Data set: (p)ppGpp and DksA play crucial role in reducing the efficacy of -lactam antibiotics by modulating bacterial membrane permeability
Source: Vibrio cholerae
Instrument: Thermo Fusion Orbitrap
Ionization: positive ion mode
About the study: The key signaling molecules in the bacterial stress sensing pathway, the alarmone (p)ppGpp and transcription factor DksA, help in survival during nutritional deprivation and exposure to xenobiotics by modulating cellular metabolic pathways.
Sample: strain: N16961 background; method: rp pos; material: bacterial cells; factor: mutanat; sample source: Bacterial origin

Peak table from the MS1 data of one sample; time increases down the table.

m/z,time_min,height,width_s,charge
376.2232,7.90,1.3e4,11,-
137.0598,7.90,8.2e3,62,-
177.0317,7.90,5.3e3,12,-
213.1123,7.90,4.3e3,12,-
378.2388,7.93,3.7e4,9,-
611.1971,7.93,3.7e4,5,-
207.0992,7.93,2.5e4,11,-
633.1793,7.93,2.5e4,7,-
205.0472,7.93,1.7e4,7,-
122.0094,7.93,7.0e3,21,-
127.0391,7.93,4.4e3,14,-
167.1067,7.96,2.7e4,41,-
247.0942,7.96,2.4e4,11,-
273.2425,7.96,1.3e4,362,-
205.0857,7.96,1.3e4,14,-
271.1178,7.96,1.3e4,7,-
439.2916,7.96,1.2e4,9,-
143.9969,7.96,6.9e3,53,-
153.0071,7.96,6.4e3,16,-
189.0886,7.96,6.2e3,11,-
160.0969,7.96,6.0e3,41,-
257.2112,7.96,5.4e3,23,-
241.1799,7.96,5.4e3,35,-
293.0996,7.99,1.6e4,14,-
225.1120,7.99,1.5e4,7,-
387.0899,7.99,6.1e3,7,-
82.9450,7.99,5.4e3,34,-
171.0628,7.99,4.6e3,18,-
185.1173,8.02,9.9e3,75,-
459.2814,8.02,7.2e3,9,-
253.1072,8.02,6.9e3,7,-
163.0738,8.02,4.9e3,30,-
141.0911,8.05,3.3e4,27,-
278.2690,8.05,2.3e4,411,-
148.9758,8.05,1.9e4,80,-
358.2702,8.05,1.9e4,7,-
409.1747,8.05,1.5e4,7,-
211.0941,8.05,6.6e3,25,-
167.0683,8.05,5.5e3,12,-
133.9591,8.05,5.4e3,16,-
313.2142,8.05,5.0e3,12,-
225.1470,8.05,4.6e3,30,-
225.1120,8.08,8.6e3,20,-
212.0530,8.08,7.1e3,50,-
367.1239,8.11,3.4e4,7,-
107.0856,8.11,1.7e4,55,-
153.0544,8.11,1.4e4,7,-
285.1312,8.11,1.1e4,11,-
255.1956,8.11,6.0e3,9,-
404.1273,8.11,5.6e3,32,-
206.0668,8.11,4.8e3,41,-
393.0833,8.11,4.4e3,11,-
167.1043,8.14,4.1e4,7,-
399.0740,8.14,3.1e4,7,-
379.0896,8.14,2.4e4,7,-
713.0191,8.14,1.1e4,7,-
129.0547,8.14,8.9e3,9,-
119.0856,8.14,5.7e3,43,-
441.3073,8.17,3.9e4,9,-
241.2041,8.17,2.1e4,7,-
181.0836,8.17,1.2e4,43,-
273.1672,8.20,2.2e4,20,-
164.1046,8.20,1.8e4,11,-
244.2271,8.20,1.3e4,16,-
538.3601,8.20,9.6e3,7,-
237.1825,8.20,9.1e3,99,-
185.0806,8.20,9.0e3,20,-
751.0331,8.23,3.7e4,5,-
751.3671,8.23,2.1e4,7,-
183.1016,8.23,1.6e4,103,-
252.1887,8.23,5.6e3,14,-
219.0276,8.23,5.5e3,50,-
103.0063,8.23,4.6e3,20,-
89.0599,8.26,4.1e4,12,-
247.0853,8.26,3.3e4,7,-
459.2814,8.26,3.3e4,9,-
593.3659,8.26,3.0e4,5,-
180.1595,8.26,2.7e4,5,-
229.0505,8.26,2.2e4,11,-
273.0734,8.26,1.6e4,9,-
415.0848,8.26,1.2e4,7,-
207.0686,8.26,9.5e3,9,-
235.0941,8.26,6.8e3,44,-
250.2013,8.26,5.4e3,14,-
273.2061,8.26,4.1e3,11,-
123.0034,8.29,1.3e4,145,-
348.1594,8.29,6.1e3,27,-
191.1042,8.32,2.5e4,11,-
167.1066,8.32,2.2e4,39,-
133.1012,8.32,1.5e4,20,-
201.1121,8.32,1.1e4,23,-
189.0886,8.32,1.1e4,12,-
335.1103,8.32,9.0e3,32,-
468.1020,8.32,8.3e3,314,-
142.0350,8.32,6.9e3,46,-
217.1434,8.35,2.8e4,9,-
203.1278,8.35,1.9e4,12,-
189.1122,8.35,1.9e4,11,-
191.1067,8.35,7.6e3,20,-
469.0991,8.35,5.3e3,16,-
238.0789,8.35,4.7e3,20,-
171.1492,8.38,4.3e4,14,-
125.9863,8.38,1.7e4,140,-
171.1016,8.38,1.4e4,41,-
163.0605,8.38,1.3e4,16,-
221.0784,8.38,1.2e4,7,-
181.0711,8.38,9.9e3,23,-
113.0190,8.38,7.8e3,119,-
129.0538,8.38,6.2e3,16,-
153.0067,8.38,5.7e3,28,-
267.1224,8.38,4.4e3,16,-
227.1254,8.41,3.4e4,11,-
136.0216,8.41,2.2e4,46,-
712.0491,8.41,1.4e4,12,-
209.1173,8.41,1.2e4,62,-
231.0992,8.41,8.8e3,16,-
221.1166,8.41,7.6e3,41,-
151.0753,8.41,7.1e3,30,-
393.2976,8.41,5.7e3,37,-
136.1050,8.41,5.2e3,27,-
155.0295,8.44,3.9e4,163,-
185.0807,8.44,8.1e3,12,-
306.2639,8.47,2.3e4,18,-
229.1413,8.47,1.2e4,16,-
249.1096,8.47,8.4e3,28,-
319.1416,8.47,6.8e3,11,-
256.0792,8.47,6.0e3,27,-
208.1777,8.47,5.9e3,58,-
299.1261,8.47,5.4e3,35,-
180.0512,8.50,3.0e4,39,-
159.9692,8.50,1.0e4,98,-
307.1138,8.50,9.3e3,35,-
199.1326,8.50,8.7e3,34,-
225.1119,8.50,8.0e3,12,-
289.1047,8.50,6.5e3,39,-
177.9927,8.50,6.4e3,14,-
104.0788,8.50,6.0e3,43,-
159.1016,8.50,5.2e3,16,-
120.9809,8.53,1.5e4,302,-
181.1223,8.53,1.1e4,122,-
166.0355,8.53,1.0e4,30,-
142.9494,8.53,7.4e3,85,-
116.0529,8.53,7.0e3,43,-
143.9590,8.53,5.7e3,30,-
243.1955,8.53,4.8e3,50,-
393.0834,8.53,4.8e3,23,-
471.1263,8.56,2.4e4,7,-
107.9669,8.56,2.1e4,202,-
141.0911,8.56,1.7e4,53,-
202.0331,8.56,1.5e4,21,-
317.1360,8.56,1.4e4,9,-
229.1798,8.56,6.9e3,46,-
214.0897,8.56,6.0e3,12,-
374.0978,8.56,5.2e3,11,-
313.2141,8.56,5.0e3,12,-
117.1023,8.56,4.6e3,16,-
183.0628,8.56,4.3e3,12,-
141.9587,8.59,3.4e4,113,-
279.1201,8.59,2.2e4,11,-
130.9630,8.59,2.1e4,136,-
140.0319,8.59,1.5e4,218,-
303.1203,8.61,3.3e4,11,-
115.0948,8.61,3.1e4,289,-
251.1252,8.61,2.1e4,12,-
175.0754,8.61,1.7e4,7,-
235.0967,8.61,1.3e4,11,-
281.1382,8.61,1.2e4,12,-
158.0125,8.61,7.3e3,85,-
84.0445,8.61,7.1e3,62,-
144.1384,8.64,1.5e4,142,-
275.0890,8.64,1.2e4,27,-
122.9295,8.64,9.0e3,73,-
237.1119,8.64,7.3e3,14,-
253.2526,8.64,6.6e3,41,-
217.1198,8.67,2.7e4,9,-
104.9635,8.67,2.6e4,85,-
105.0398,8.67,8.6e3,103,-
225.1850,8.67,7.1e3,27,-
227.1276,8.67,6.6e3,16,-
144.9482,8.67,6.0e3,37,-
226.1590,8.67,5.2e3,18,-
151.0052,8.67,4.8e3,27,-
101.0962,8.70,4.3e4,43,-
145.1224,8.70,3.9e4,7,-
282.2217,8.70,1.6e4,248,-
219.0473,8.70,1.2e4,11,-
94.0653,8.70,1.2e4,266,-
171.1014,8.70,1.0e4,39,-
70.9806,8.70,8.9e3,172,-
247.0941,8.70,8.7e3,28,-
305.2517,8.70,5.8e3,11,-
265.2526,8.70,5.8e3,16,-
146.0812,8.70,5.7e3,23,-
338.3419,8.70,4.4e3,14,-
195.0992,8.73,3.1e4,9,-
141.0139,8.73,2.2e4,193,-
309.2272,8.73,1.7e4,7,-
251.1643,8.73,1.3e4,9,-
263.0891,8.73,8.3e3,18,-
247.2268,8.73,7.6e3,227,-
